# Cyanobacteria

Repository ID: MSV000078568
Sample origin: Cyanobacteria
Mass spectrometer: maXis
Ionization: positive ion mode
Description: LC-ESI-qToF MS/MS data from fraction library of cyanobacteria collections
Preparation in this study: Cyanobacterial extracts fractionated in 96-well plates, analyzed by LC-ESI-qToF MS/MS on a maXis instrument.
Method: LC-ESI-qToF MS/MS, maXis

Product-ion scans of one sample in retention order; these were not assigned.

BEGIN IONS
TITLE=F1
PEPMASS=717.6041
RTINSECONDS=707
184.889 42
185.130 42
226.954 61
398.231 46
444.976 39
461.158 39
498.895 40
521.901 50
583.876 50
589.350 42
650.486 55
699.506 100
700.515 65
714.626 65
END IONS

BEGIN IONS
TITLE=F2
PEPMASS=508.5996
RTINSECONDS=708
158.964 27
229.186 18
256.263 100
270.312 21
284.294 58
335.407 24
369.947 20
371.163 27
464.200 19
466.494 23
473.694 19
506.392 24
506.515 26
506.561 33
END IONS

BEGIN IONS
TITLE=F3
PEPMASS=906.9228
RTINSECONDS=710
158.961 14
226.953 100
362.923 32
397.415 10
430.918 15
631.264 9
634.878 20
635.879 9
702.855 16
770.859 14
807.254 9
835.804 10
838.848 9
838.896 10
END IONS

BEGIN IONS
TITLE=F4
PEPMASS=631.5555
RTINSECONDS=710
106.850 12
158.963 62
216.922 10
226.951 75
362.925 100
429.950 9
430.916 72
431.912 11
498.903 12
530.515 10
566.877 12
601.049 11
629.470 19
629.585 12
END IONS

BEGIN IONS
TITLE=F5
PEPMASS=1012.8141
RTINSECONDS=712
210.187 32
226.949 100
260.213 32
331.120 33
349.128 33
406.189 33
430.920 38
446.165 38
508.547 63
566.869 35
845.522 49
954.702 35
957.667 38
1010.730 33
END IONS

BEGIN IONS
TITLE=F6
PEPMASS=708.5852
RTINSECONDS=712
439.202 38
440.210 11
495.264 100
496.264 33
497.270 8
551.329 56
552.331 24
607.396 19
608.387 15
663.457 87
664.454 48
665.464 22
666.467 11
706.491 10
END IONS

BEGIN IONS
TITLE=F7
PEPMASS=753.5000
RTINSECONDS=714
174.016 10
226.951 15
685.433 100
686.438 64
687.437 16
702.848 12
709.377 42
710.381 41
711.381 39
712.380 21
713.385 10
749.484 11
750.489 12
751.491 13
END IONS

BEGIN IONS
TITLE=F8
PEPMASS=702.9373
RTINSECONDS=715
158.964 38
226.948 100
362.927 51
430.911 85
495.266 36
496.280 13
498.902 28
551.323 27
566.880 36
607.395 18
634.885 11
663.457 23
685.442 12
701.404 63
END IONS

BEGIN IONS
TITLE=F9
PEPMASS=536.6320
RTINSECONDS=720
159.008 58
226.998 62
249.858 51
266.034 59
284.357 95
363.035 57
414.661 63
451.905 62
505.423 51
517.247 54
521.729 56
533.971 61
534.464 59
534.702 100
END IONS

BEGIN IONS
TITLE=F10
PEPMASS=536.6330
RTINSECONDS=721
95.109 68
252.977 65
336.889 100
337.024 73
403.274 65
441.423 74
453.910 64
470.755 74
471.927 65
485.430 68
492.654 94
503.417 62
533.465 65
533.731 73
END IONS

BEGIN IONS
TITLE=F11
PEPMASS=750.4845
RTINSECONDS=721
159.006 16
227.006 15
423.369 8
559.250 9
569.036 9
683.948 9
685.608 40
686.609 13
709.560 100
710.563 37
711.169 9
711.557 59
712.559 17
713.570 22
END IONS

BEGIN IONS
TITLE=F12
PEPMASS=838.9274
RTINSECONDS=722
158.962 35
226.949 100
362.920 33
430.912 37
498.901 30
566.885 71
567.882 22
634.873 38
685.445 15
702.868 57
703.863 15
834.608 20
835.608 17
837.196 22
END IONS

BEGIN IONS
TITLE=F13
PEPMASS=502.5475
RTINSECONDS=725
159.001 26
184.926 32
227.003 100
228.009 32
229.006 34
233.241 25
282.251 24
364.008 30
388.948 39
390.936 23
424.751 26
433.368 23
476.234 24
500.489 34
END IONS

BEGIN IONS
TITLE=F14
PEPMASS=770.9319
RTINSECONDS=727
158.964 18
158.988 6
214.146 7
226.949 100
286.320 6
295.136 7
360.312 6
362.924 20
430.913 47
498.898 31
566.888 24
635.903 7
702.864 14
731.015 7
END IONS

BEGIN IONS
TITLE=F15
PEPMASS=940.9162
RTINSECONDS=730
226.949 100
362.927 24
430.908 39
431.919 24
466.534 34
484.827 20
498.899 25
566.895 20
591.259 37
665.332 27
702.852 20
770.852 19
804.843 19
937.590 21
END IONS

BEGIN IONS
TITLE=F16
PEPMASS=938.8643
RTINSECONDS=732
158.961 25
217.081 23
226.953 100
277.178 22
362.927 25
430.915 21
498.897 21
550.270 19
566.893 27
591.264 17
607.241 22
634.870 16
734.799 19
831.591 27
END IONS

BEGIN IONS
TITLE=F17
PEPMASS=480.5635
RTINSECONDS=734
96.080 26
159.119 27
243.942 30
256.263 100
257.309 31
271.321 30
296.328 29
366.898 25
413.261 38
438.664 29
451.909 25
476.807 28
478.477 38
478.544 26
END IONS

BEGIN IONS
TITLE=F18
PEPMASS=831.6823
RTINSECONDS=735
151.082 21
158.966 31
173.078 30
226.951 62
430.916 33
489.086 21
497.351 22
645.398 21
692.862 29
719.471 100
720.470 54
721.477 33
802.102 22
829.607 22
END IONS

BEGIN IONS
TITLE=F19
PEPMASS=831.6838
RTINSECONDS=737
158.964 27
226.952 77
267.081 27
294.936 36
362.927 28
430.918 25
498.897 28
566.893 27
607.329 25
702.864 26
719.465 100
721.466 27
779.544 22
829.641 24
END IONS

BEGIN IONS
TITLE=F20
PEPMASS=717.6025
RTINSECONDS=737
158.960 15
226.950 36
235.132 13
362.926 13
405.253 20
447.896 19
509.101 20
565.404 100
566.414 38
567.428 18
583.881 20
601.433 21
602.454 19
715.518 25
END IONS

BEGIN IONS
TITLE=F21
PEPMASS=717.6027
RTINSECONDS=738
158.967 20
209.155 24
226.948 30
269.233 23
290.178 20
391.253 22
405.252 38
461.316 20
462.285 20
515.895 32
565.408 51
566.405 28
601.441 100
602.446 30
END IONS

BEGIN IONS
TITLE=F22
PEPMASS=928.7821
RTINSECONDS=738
213.089 33
226.945 46
261.115 31
277.105 32
305.100 49
323.112 100
324.114 39
466.530 35
565.284 40
634.866 31
759.502 45
820.523 30
871.620 77
926.673 99
END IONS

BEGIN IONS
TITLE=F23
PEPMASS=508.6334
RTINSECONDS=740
226.950 56
242.243 63
256.240 72
256.273 100
256.299 72
270.313 63
271.307 56
292.792 59
310.344 56
430.898 62
474.450 78
505.317 62
505.737 59
506.554 79
END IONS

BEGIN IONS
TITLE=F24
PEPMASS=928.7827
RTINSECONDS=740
216.919 21
226.947 32
259.092 35
277.101 25
305.102 43
316.152 20
323.112 100
362.924 24
565.278 42
814.569 29
817.575 35
871.617 53
872.628 31
926.664 67
END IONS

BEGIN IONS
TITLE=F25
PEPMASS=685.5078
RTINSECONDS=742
219.093 47
226.953 97
307.204 52
362.927 79
384.401 45
386.245 45
479.100 47
531.379 49
548.473 100
556.846 45
580.892 44
599.380 47
668.648 56
683.505 55
END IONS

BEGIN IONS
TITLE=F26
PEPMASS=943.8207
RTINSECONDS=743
226.950 61
229.052 31
287.096 34
391.303 34
392.284 31
430.909 59
448.944 33
498.895 39
591.257 100
820.954 32
831.602 74
832.595 93
941.600 32
941.719 34
END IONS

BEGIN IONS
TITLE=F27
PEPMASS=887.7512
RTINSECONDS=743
158.961 80
226.954 100
430.909 81
494.559 80
522.580 54
551.276 48
608.301 71
609.269 58
664.407 47
714.446 49
775.534 93
817.843 56
842.235 49
885.630 73
END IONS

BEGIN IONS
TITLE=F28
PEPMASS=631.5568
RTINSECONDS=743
158.964 31
208.154 8
216.919 11
226.947 73
275.159 12
294.943 13
362.924 100
430.914 65
498.900 18
598.891 8
628.433 8
629.494 10
629.515 12
629.583 10
END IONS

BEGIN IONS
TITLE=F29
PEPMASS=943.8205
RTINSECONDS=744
107.998 23
227.007 100
363.009 48
431.013 52
448.025 24
467.657 29
559.358 28
591.411 78
637.040 30
703.027 24
831.806 46
832.843 28
839.052 25
941.854 29
END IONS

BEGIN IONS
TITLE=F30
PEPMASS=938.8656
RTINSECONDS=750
226.951 100
278.201 11
294.941 13
362.926 34
391.200 10
420.917 10
430.915 11
466.532 15
567.898 11
583.898 11
634.887 11
636.898 11
831.587 10
934.663 11
END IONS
